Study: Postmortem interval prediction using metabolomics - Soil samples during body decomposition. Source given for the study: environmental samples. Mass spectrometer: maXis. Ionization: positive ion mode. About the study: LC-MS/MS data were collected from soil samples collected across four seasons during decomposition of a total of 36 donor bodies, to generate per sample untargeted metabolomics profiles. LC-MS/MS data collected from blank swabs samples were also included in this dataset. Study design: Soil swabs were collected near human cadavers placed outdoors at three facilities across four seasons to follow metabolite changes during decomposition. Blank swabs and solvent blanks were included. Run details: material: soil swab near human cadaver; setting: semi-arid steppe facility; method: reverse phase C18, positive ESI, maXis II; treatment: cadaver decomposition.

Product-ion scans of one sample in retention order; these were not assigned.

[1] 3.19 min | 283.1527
167.143 100
183.071 100
193.949 99
212.082 96
281.172 94
181.135 92
107.082 91
179.088 87
251.078 87
193.196 86
81.071 84
219.162 84
153.089 83
207.072 79
173.134 78
177.126 78
93.064 77
211.152 75
137.091 74
85.096 73
149.072 73
235.116 73
265.254 73
105.040 70
155.099 69
155.143 68
263.124 68
163.105 66
227.202 66
281.211 66
243.226 65
188.123 64
248.238 64
266.241 64
239.167 62
247.076 58

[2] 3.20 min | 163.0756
163.078 100
105.033 31
107.067 9
109.099 9
144.994 7

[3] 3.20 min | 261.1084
245.141 100
183.139 87
206.163 86
211.062 85
136.110 62
215.022 59
230.251 56
105.024 50
225.145 44
240.026 44
203.088 39
185.137 32
165.122 24
197.005 15
102.966 14

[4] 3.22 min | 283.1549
283.151 100
281.139 7
135.122 6
177.150 6
121.101 5
253.088 5
251.119 5
211.095 5
251.064 4
265.263 4
107.076 4
185.113 4
223.149 4
247.131 4
265.150 4
133.087 4
163.161 4
171.139 4
223.941 4
195.105 4
247.098 4
135.101 4
223.210 4
165.072 3
267.131 3
200.006 3
127.146 3
243.020 3
247.232 3
265.242 3
123.083 3
238.186 3
125.097 3
205.037 3
115.082 3
141.029 3

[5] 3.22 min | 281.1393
281.139 100
123.037 55
279.139 35
170.149 28
105.030 26
245.154 16
125.064 16
265.252 16
250.109 16
221.111 15
107.050 15
121.098 15
181.118 14
209.111 14
97.102 13
109.099 13
220.106 13
161.099 13
143.098 12
211.082 12
279.204 12
125.079 12
176.054 12
227.201 12
266.012 12
264.110 11
149.062 11
203.082 11
263.172 11
243.019 11
191.124 11
266.071 10
237.086 10
255.183 9
264.247 9
166.007 9

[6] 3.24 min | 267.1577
267.154 100
231.151 13
249.159 12
101.039 12
100.052 10
189.047 9
223.126 9
193.082 9
251.177 8
125.090 8
249.124 7
175.076 7
212.977 7
101.018 7
233.217 7
191.146 7
205.122 6
123.044 6
250.122 5
165.104 5
203.184 5
171.079 5
199.116 3
230.119 2

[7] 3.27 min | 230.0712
230.070 100
105.034 83
215.023 45
149.059 38
212.099 36
160.993 35
197.012 29
150.061 27
225.063 15
207.052 13
106.038 12
178.998 10
145.017 7
163.029 7
201.004 6
124.050 5
217.038 5
199.025 5
220.028 5
198.005 5
83.072 4
211.094 4
211.141 4
123.033 4
151.061 4
149.035 4
181.040 3
214.102 3

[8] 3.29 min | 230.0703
105.033 100
197.010 73
230.074 52
215.020 45
149.061 43
150.065 43
160.990 39
145.016 32
163.023 29
179.007 28
106.036 24
163.005 23
207.022 22
225.060 22
214.981 20
207.059 16
216.028 16
198.118 13
211.084 11
181.045 10
211.112 10
104.965 9
193.126 9
198.007 8
208.051 8
161.986 7

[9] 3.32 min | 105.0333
105.034 100
95.051 20

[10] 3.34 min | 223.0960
223.099 100
105.031 42
137.101 22
190.973 18
173.126 16
125.106 15
191.071 14
207.122 14
99.038 12
169.091 12
103.045 11
205.115 11
137.066 11
149.054 10
207.147 10
101.063 10
163.143 10
187.110 10
194.090 10
109.056 8
165.092 8
109.101 8
215.018 7
95.053 7
149.093 6

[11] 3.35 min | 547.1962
337.105 100
338.108 19
233.080 16

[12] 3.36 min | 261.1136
204.168 100
181.120 89
107.083 86
243.156 79
149.136 73
224.975 67
244.061 65
140.102 61
167.116 61
259.074 59
175.130 52
242.191 50
259.153 42

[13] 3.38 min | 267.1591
267.159 100
249.143 9
233.125 9
245.103 9
250.132 7
265.133 7
205.036 6
179.076 6
215.027 6
221.078 6
191.160 5
249.091 5
194.072 5
265.113 4
134.920 4
243.042 4
131.080 4
234.116 3
180.225 2
249.117 2
158.952 2

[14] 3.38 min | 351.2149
307.151 100
235.095 96
349.197 71
349.126 65
349.167 58
209.075 55
155.041 41
293.118 35
330.154 34
253.140 33
333.273 30
293.155 29
210.074 28
230.090 28
325.158 28
233.088 27
327.035 26
330.176 24
214.053 23
335.324 23
241.020 23
275.155 23
101.062 21
207.051 21
161.137 21
211.091 21
299.170 20
129.056 20
215.018 20
238.122 20
307.095 20
349.077 20
237.086 19
261.110 19
147.080 19
150.995 19

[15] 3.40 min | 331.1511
149.060 100
287.133 61
331.151 31
105.036 21
295.190 16
255.107 14
253.125 13
165.054 13
95.089 12
211.092 12
313.153 12
229.055 12
299.098 10
281.135 10
165.070 10
181.033 10
238.103 9
161.050 9
277.175 9
221.093 9
184.135 9
260.156 9
225.050 8
214.966 8
297.071 8
252.094 8
313.286 8
264.150 8
241.121 7
287.204 7
311.118 7
167.071 7
281.013 7
313.113 7
223.074 7
263.089 7

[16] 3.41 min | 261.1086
163.117 100
207.174 83
232.089 80
242.182 74
209.039 66
180.999 64
214.062 63
155.112 62
139.107 55
243.137 55
85.095 54
247.085 54
203.067 52
217.033 51
189.068 49
193.081 48
225.142 47
175.144 45
237.064 44
209.062 31
215.021 12

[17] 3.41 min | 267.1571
267.157 100
147.117 8
125.062 8
125.092 7
123.068 7
163.012 7
113.057 7
179.111 7
155.092 6
207.041 6
179.085 6
245.140 6
190.037 6
161.132 5
211.807 5
105.025 5
165.037 5
251.249 5
249.153 5
97.059 5
107.049 5
169.096 4
111.973 4
153.091 4
238.060 4
263.075 4
215.028 4
232.907 3
251.102 3
178.165 3
159.122 3
243.029 3
249.124 2
265.134 2
150.022 2

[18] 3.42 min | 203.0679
105.035 100
170.096 72
173.045 68
179.008 57
117.095 45
105.019 40
135.007 39
178.980 32
108.087 20

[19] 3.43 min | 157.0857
117.092 100
157.088 84
95.081 33
84.086 33
97.066 33
101.029 31
99.077 25
97.104 24
93.074 20
101.014 17

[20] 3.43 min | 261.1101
261.113 100
192.163 8
250.091 8
209.058 8
257.072 8
225.156 7
217.062 7
241.071 7
227.060 7
205.111 7
211.086 7
215.076 6
244.181 6
207.067 5
243.168 5
218.085 5
208.145 4
192.979 4
163.023 3
227.156 3
257.855 3

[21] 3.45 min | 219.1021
215.022 100
219.099 40
197.014 38
201.099 29
117.075 25
105.037 23
178.960 23
161.099 22
174.062 22
201.071 21
185.007 20
111.070 19
177.088 19
175.070 18
131.963 18
183.086 17
169.084 16
161.000 16
145.095 16
183.113 15
187.061 15
195.067 15
102.046 14
167.005 12
186.831 11

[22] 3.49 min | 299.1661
107.051 100
281.132 31
281.167 20
297.249 19
187.115 19
279.197 18
133.067 17
275.052 16
107.022 16
161.103 14
214.116 14
216.203 14
268.074 13
108.055 12
134.071 12
265.158 12
239.239 12
183.119 12
83.084 11
97.102 11
233.080 11
253.100 11
283.167 11
297.125 11
183.056 11
219.146 11
163.079 10
199.073 10
187.096 10
82.074 10
99.047 10
293.000 10
275.021 9
297.160 9
207.144 9
275.267 9

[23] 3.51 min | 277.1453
277.144 100
160.980 15
259.059 15
111.078 15
255.094 13
259.178 12
275.175 12
181.034 12
235.127 12
167.039 10
195.140 10
205.024 9
232.087 9
127.116 9
254.042 9
275.334 9
233.141 9
253.113 9
275.151 9
235.095 9
168.985 8
169.078 8
260.129 8
215.025 7
157.068 7
266.091 7
241.197 6
275.204 5
251.096 5
223.264 4
267.302 2

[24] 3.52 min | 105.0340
105.032 100
105.069 18

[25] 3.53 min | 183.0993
159.963 100
165.097 74
165.129 63
120.975 59
147.115 48
97.051 47
139.107 45
123.025 41
85.031 37
116.148 14

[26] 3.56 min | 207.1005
191.148 100
127.107 61
181.108 61
149.080 55
149.063 51
137.094 16

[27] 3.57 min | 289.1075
289.109 100
199.078 13
201.086 12
271.158 12
162.986 11
194.118 11
123.119 10
125.099 10
287.208 9
185.124 9
271.222 9
95.050 8
215.007 8
253.155 8
231.071 8
161.136 8
272.172 8
188.121 7
255.174 7
217.076 7
220.975 7
107.050 6
273.189 6
128.979 6
219.138 6
285.960 6
239.054 5
234.010 3

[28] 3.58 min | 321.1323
321.136 100
319.149 8
181.092 7
113.081 7
216.108 7
293.034 7
175.025 6
259.085 6
319.215 6
303.236 6
119.086 6
149.056 6
228.990 6
127.075 5
139.108 5
289.099 5
123.041 5
220.084 5
124.049 4
133.097 4
266.112 4
226.118 4
254.107 4
304.217 4
306.342 3
147.120 3
162.144 3

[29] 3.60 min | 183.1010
183.104 100
159.973 19
85.007 19
177.984 17
147.061 13
107.082 12
123.118 11
90.950 9
141.960 9
97.971 8
98.973 7
165.134 7
93.071 6

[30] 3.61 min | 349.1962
349.197 100
347.167 13
275.131 10
277.158 7
313.172 6
204.116 6
205.093 6
297.053 6
150.061 6
237.150 6
206.113 6
333.306 6
96.007 6
343.697 6
227.051 5
253.130 5
315.191 5
171.105 5
313.201 5
283.091 5
181.086 5
211.034 5
313.147 4
333.198 4
167.079 4
155.106 4
251.175 4
293.196 4
276.296 3
211.063 3
219.118 2
273.121 2
278.033 1

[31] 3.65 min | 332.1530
149.059 100
313.163 26
105.032 22
191.146 20
150.062 19
155.104 18
201.094 17
282.173 17
249.169 16
133.082 15
101.060 15
295.184 15
313.067 15
265.134 14
247.085 14
298.165 14
261.102 13
330.228 13
121.064 12
219.091 12
235.995 12
150.035 12
217.025 11
163.083 11
290.167 10
312.179 10
315.138 9
280.203 9
313.114 8
134.110 5
191.066 5
274.102 5

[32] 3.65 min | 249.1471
249.148 100
161.079 12
107.087 9
196.984 8
243.108 8
209.089 7
213.120 7
110.062 6
207.076 6
183.110 6
175.078 6
233.174 6
189.084 5
241.078 5
215.029 5
163.096 5
201.926 5

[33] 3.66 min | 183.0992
183.099 100
165.094 16
109.096 13
124.019 13
178.935 11
155.042 9
97.991 8
167.061 8
156.130 7
173.100 7
97.965 6
159.972 6

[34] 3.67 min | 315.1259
149.061 100
107.049 19
133.066 13
150.064 9
177.086 5
191.110 5
105.032 4

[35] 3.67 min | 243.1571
209.155 100
243.158 44
191.146 43
99.045 34
227.125 33
93.068 24
210.170 22
91.053 21
192.110 19
133.110 18
153.025 18
163.111 18
179.148 18
125.102 18
226.162 17
107.087 16
131.087 16
155.094 15
131.055 15
224.132 15
135.088 14
133.070 14
109.067 13
125.088 13
193.130 13
210.093 13
226.135 13
227.089 13
165.130 13
183.148 13
153.084 13
161.985 13
173.118 13
187.056 13
99.075 12
213.102 12

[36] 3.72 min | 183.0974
183.101 100
159.981 23
111.077 21
105.068 17
124.059 16
114.101 16
125.100 14
97.061 13
124.117 12
166.131 9
127.113 8

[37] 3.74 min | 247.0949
247.097 100
211.186 13
213.154 12
124.084 12
189.104 12
201.113 10
219.149 10
210.162 8
201.141 4

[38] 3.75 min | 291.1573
121.103 100
255.190 58
255.146 53
271.173 53
263.084 52
128.946 51
149.092 51
289.127 47
247.057 46
261.166 46
239.207 40
250.099 16

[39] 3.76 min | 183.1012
183.099 100
165.124 27
166.137 23
155.139 20
122.105 19
106.036 17
165.094 4

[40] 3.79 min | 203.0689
203.065 100
101.028 23
147.029 22
124.122 16
159.053 16
109.035 13
175.065 13
187.131 12
